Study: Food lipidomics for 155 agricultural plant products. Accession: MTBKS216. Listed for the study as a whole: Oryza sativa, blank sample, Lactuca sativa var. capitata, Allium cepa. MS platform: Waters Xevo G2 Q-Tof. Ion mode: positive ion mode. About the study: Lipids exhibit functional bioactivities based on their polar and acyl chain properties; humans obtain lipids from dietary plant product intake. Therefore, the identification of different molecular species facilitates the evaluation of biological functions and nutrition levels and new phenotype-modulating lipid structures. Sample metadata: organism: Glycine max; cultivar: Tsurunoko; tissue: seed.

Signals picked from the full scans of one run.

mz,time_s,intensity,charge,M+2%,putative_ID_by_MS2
857.7499,530,2.4e3,-,-,
601.5174,532,3.3e3,-,-,
883.7859,534,3.1e3,-,-,
900.7987,536,4.9e6,1,22,
902.1670,536,1.0e5,-,-,
941.8236,536,8.8e4,1,21,
902.9124,536,7.8e4,-,-,
903.1573,536,7.6e4,-,-,
901.9389,536,5.3e4,-,-,
904.1439,536,3.1e4,-,-,
903.3992,536,2.5e4,-,-,
904.6367,536,6.5e3,-,-,
991.6687,536,5.0e3,1,-,
989.6672,536,4.9e3,-,-,
884.7652,536,2.5e3,-,-,
900.2490,536,2.5e3,-,-,
901.8994,538,2.5e4,-,-,
1016.8802,538,6.8e3,-,-,
971.8420,538,3.0e3,1,-,
956.8484,538,2.7e3,1,-,
1030.8855,541,4.3e3,1,-,
862.7828,543,8.2e4,1,19,TG 51:2; C54H100O6 [M+NH4]+
926.7012,543,4.9e3,-,-,
906.7633,543,2.9e3,1,-,
888.7973,545,2.9e5,1,20,TG 53:3; C56H102O6 [M+NH4]+
824.7660,545,1.1e4,-,-,
974.8650,545,3.8e3,1,-,
391.2848,545,3.8e3,1,-,
939.8156,545,3.4e3,-,-,
897.7777,545,2.7e3,-,-,
931.8466,545,2.6e3,-,-,
926.8131,547,3.3e5,1,24,TG 56:5; C59H104O6 [M+NH4]+
914.8123,547,7.3e4,1,22,
967.8455,547,9.6e3,1,24,
921.8198,547,2.3e3,-,-,
850.7812,549,9.9e5,1,18,
851.6801,549,7.1e3,-,-,
876.5512,551,6.5e3,3,-,
881.7446,551,3.5e3,1,-,
1000.8882,551,2.5e3,1,-,
